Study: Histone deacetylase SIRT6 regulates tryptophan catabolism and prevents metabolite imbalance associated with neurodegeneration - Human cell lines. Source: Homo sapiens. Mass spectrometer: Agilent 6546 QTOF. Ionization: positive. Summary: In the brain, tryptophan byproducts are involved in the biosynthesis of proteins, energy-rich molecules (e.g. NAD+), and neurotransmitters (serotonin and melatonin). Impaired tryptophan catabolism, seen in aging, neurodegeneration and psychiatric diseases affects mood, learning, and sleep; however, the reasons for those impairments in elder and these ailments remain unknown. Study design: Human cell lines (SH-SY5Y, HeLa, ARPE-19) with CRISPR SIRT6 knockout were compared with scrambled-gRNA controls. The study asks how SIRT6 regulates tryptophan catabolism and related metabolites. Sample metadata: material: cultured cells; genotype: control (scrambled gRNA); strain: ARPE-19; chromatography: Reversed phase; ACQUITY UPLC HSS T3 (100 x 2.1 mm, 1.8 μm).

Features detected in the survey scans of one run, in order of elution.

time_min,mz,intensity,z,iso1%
17.60,482.404,6.5e4,1,32
17.60,438.378,5.8e4,1,29
17.60,394.352,5.7e4,1,26
17.60,540.446,5.5e4,1,32
17.60,364.341,4.8e4,1,25
17.60,139.050,4.4e4,-,-
17.60,570.456,3.7e4,1,36
17.60,468.388,3.5e4,1,30
17.60,720.552,3.2e4,1,43
17.60,424.362,3.0e4,1,27
17.60,512.414,2.9e4,1,37
17.60,350.325,2.6e4,-,-
17.60,162.112,2.6e4,-,-
17.60,904.589,2.5e4,1,61
17.60,614.482,2.5e4,1,41
17.60,628.498,2.4e4,1,42
17.60,380.336,2.2e4,1,29
17.60,658.508,1.7e4,-,-
17.60,208.055,1.6e4,-,-
17.60,126.022,1.6e4,-,-
17.60,253.140,1.6e4,-,-
17.62,526.430,5.8e4,1,35
17.62,194.117,4.3e4,-,-
17.62,584.472,3.6e4,1,37
17.62,556.440,2.4e4,1,32
17.62,195.122,1.6e4,-,-
17.64,931.734,4.0e4,1,55
17.64,116.107,2.9e4,-,-
17.64,113.107,2.2e4,-,-
17.64,957.749,1.6e4,1,65
17.64,368.424,1.6e4,-,-
17.66,272.258,3.4e4,-,-
17.66,294.240,2.9e4,-,-
17.66,905.719,2.6e4,1,57
17.66,123.091,2.5e4,-,-
17.66,826.457,1.8e4,1,56
17.68,915.760,1.0e5,1,58
17.68,889.745,7.2e4,1,59
17.68,941.775,3.6e4,-,-
17.68,725.507,3.5e4,-,-
17.68,802.460,2.4e4,1,75
17.68,856.503,1.6e4,-,-
17.70,103.955,5.6e4,-,-
17.70,173.201,5.4e4,-,-
17.70,804.476,4.4e4,1,49
17.70,504.358,3.2e4,1,36
17.70,738.502,1.7e4,1,54
17.70,712.487,1.7e4,1,46
17.72,261.087,9.2e4,1,13
17.72,834.521,5.1e4,1,47
17.72,283.069,3.1e4,-,-
17.72,726.507,3.0e4,1,39
17.72,352.054,2.8e4,-,-
17.72,784.508,2.7e4,1,52
17.72,690.505,2.7e4,1,52
17.72,810.524,2.1e4,1,61
17.72,810.596,2.1e4,1,55
17.72,836.539,2.1e4,1,54
17.72,659.511,2.1e4,1,39
17.72,481.285,2.0e4,1,37
17.72,374.036,1.9e4,-,-
17.75,812.539,1.4e5,1,52
17.75,147.076,1.0e5,-,-
17.75,330.072,8.8e4,1,14
17.75,782.494,6.2e4,1,50
17.75,780.549,4.5e4,1,42
17.75,754.533,4.5e4,1,53
17.75,788.542,3.9e4,1,53
17.75,780.479,3.4e4,1,49
17.75,752.518,3.3e4,1,41
17.75,716.520,3.1e4,1,50
17.75,910.547,2.5e4,-,-
17.75,840.572,2.4e4,1,49
17.75,206.055,2.2e4,-,-
17.75,762.525,2.2e4,1,44
17.75,784.581,1.7e4,1,58
17.75,746.566,1.7e4,1,59
17.75,184.994,1.6e4,-,-
17.75,778.534,1.6e4,1,66
17.77,182.961,3.9e4,-,-
17.77,835.664,2.9e4,1,52
17.77,105.954,2.7e4,-,-
17.77,661.526,2.6e4,1,39
17.77,265.111,2.6e4,-,-
17.77,222.954,1.7e4,-,-
17.77,687.542,1.7e4,1,44
17.79,100.112,5.5e4,-,-
17.81,280.092,6.1e4,-,-
17.81,258.110,5.9e4,-,-
17.81,158.165,2.4e4,-,-
17.83,732.551,3.3e4,1,50
17.83,758.568,3.2e4,1,44
17.83,639.223,2.5e4,-,-
17.83,813.683,2.5e4,1,60
17.83,730.537,2.2e4,1,50
17.83,175.119,2.0e4,-,-
17.83,474.226,1.7e4,-,-
17.83,131.118,1.6e4,-,-
17.85,788.613,1.8e4,1,47
17.87,801.904,1.1e5,2,91
